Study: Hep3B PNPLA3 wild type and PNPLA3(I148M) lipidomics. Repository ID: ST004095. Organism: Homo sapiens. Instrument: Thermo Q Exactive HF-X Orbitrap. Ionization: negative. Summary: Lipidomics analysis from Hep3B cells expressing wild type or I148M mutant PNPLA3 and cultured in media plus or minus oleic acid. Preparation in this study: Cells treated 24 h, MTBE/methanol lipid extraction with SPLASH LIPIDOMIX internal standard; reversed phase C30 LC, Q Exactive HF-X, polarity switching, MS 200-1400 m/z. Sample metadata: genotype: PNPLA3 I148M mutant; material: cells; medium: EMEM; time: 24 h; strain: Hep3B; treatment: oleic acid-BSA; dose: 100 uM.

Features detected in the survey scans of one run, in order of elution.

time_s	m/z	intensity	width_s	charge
773	736.6408	3.6e5	6	-
773	1578.1471	3.3e5	9	-
773	878.5126	2.9e5	9	-
773	781.5588	2.5e5	4	-
777	709.6470	3.6e5	34	-
777	890.5864	2.9e5	10	-
777	851.5075	2.1e5	7	-
777	801.6103	2.0e5	9	-
777	1576.1365	3.3e5	9	1
777	1044.8560	2.3e5	9	-
777	731.6213	1.9e5	13	-
778	1582.1010	2.3e5	8	1
778	1539.1039	2.0e5	6	-
779	303.2328	2.2e5	6	-
779	786.5287	2.0e5	48	-
780	701.5125	2.2e5	10	-
780	1616.1810	2.0e5	12	1
781	773.7756	3.5e5	8	-
781	902.5148	3.5e5	10	1
781	850.5008	3.0e5	8	-
781	761.3842	2.8e5	8	-
781	481.3322	2.1e5	23	-
781	1548.1207	1.9e5	6	-
781	1484.0692	1.9e5	4	1
781	339.1997	1.5e5	13	-
782	801.5638	2.2e5	9	-
782	701.5839	1.9e5	16	-
782	898.5051	1.6e5	7	-
782	302.8272	1.3e5	4	-
782	837.6128	1.3e5	7	-
783	652.5130	2.1e5	5	-
783	960.5504	1.7e5	21	-
783	473.2823	1.4e5	15	-
783	792.5227	1.3e5	3	-
784	233.9303	2.1e5	3	-
784	772.5761	1.1e5	9	-
784	831.0350	1.0e5	12	-
784	859.6167	1.0e5	13	-
784	796.5663	9.3e4	6	-
784	826.5601	3.3e5	11	-
784	649.5141	1.5e5	27	-
784	1327.8095	1.3e5	14	1
784	785.5147	1.1e5	7	-
785	777.6107	3.4e5	11	-
785	830.6851	1.8e5	19	-
785	900.5844	1.8e5	27	-
785	764.5340	1.2e5	11	-
785	907.6259	6.5e4	13	-
786	873.5673	3.2e5	32	1
786	704.5230	1.6e5	11	-
786	961.5527	8.9e4	21	-
786	944.5732	7.9e4	16	-
786	843.5392	5.1e4	8	-
786	479.1609	4.8e4	4	-
787	804.4882	1.1e5	5	-
787	775.5950	9.7e4	19	-
787	934.5348	8.7e4	25	1
787	820.5632	8.6e4	16	-
787	737.5816	8.5e4	8	-
787	847.5839	6.8e4	22	-
787	923.5847	5.5e4	4	-
787	681.6164	4.6e4	6	-
788	865.5792	2.5e5	12	-
788	778.6164	1.4e5	11	-
788	906.6226	1.2e5	11	-
788	804.6643	1.1e5	13	-
788	236.1051	7.2e4	20	-
788	482.3360	6.2e4	11	-
788	744.5948	4.7e4	11	-
789	967.5697	1.2e5	27	-
789	914.5511	8.3e4	16	-
789	1596.1168	7.5e4	13	-
789	705.5275	7.3e4	11	-
789	761.5173	6.7e4	29	-
789	211.0972	5.9e4	19	-
789	248.9526	5.8e4	8	-
789	243.1599	5.7e4	11	-
789	1017.8398	4.3e4	7	-
789	462.3232	4.1e4	5	-
790	879.5167	1.6e5	17	-
790	830.6641	1.2e5	14	-
790	846.5484	8.3e4	24	-
791	813.5496	1.2e5	16	-
791	940.4849	1.1e5	14	-
791	746.5546	7.2e4	15	-
791	742.1805	5.7e4	9	-
791	827.5077	5.1e4	7	-
791	810.5708	4.5e4	4	-
791	727.6010	3.9e4	15	-
792	966.5659	2.1e5	30	-
792	742.4616	1.4e5	10	-
792	742.6002	9.4e4	6	-
792	863.5649	8.6e4	11	-
792	1486.0838	8.5e4	5	1
792	868.6081	6.0e4	14	-
792	748.4707	5.0e4	11	-
792	645.1506	4.6e4	26	-
792	1379.8415	3.8e5	8	1
792	878.5136	2.8e5	16	-
792	750.5443	2.0e5	8	1
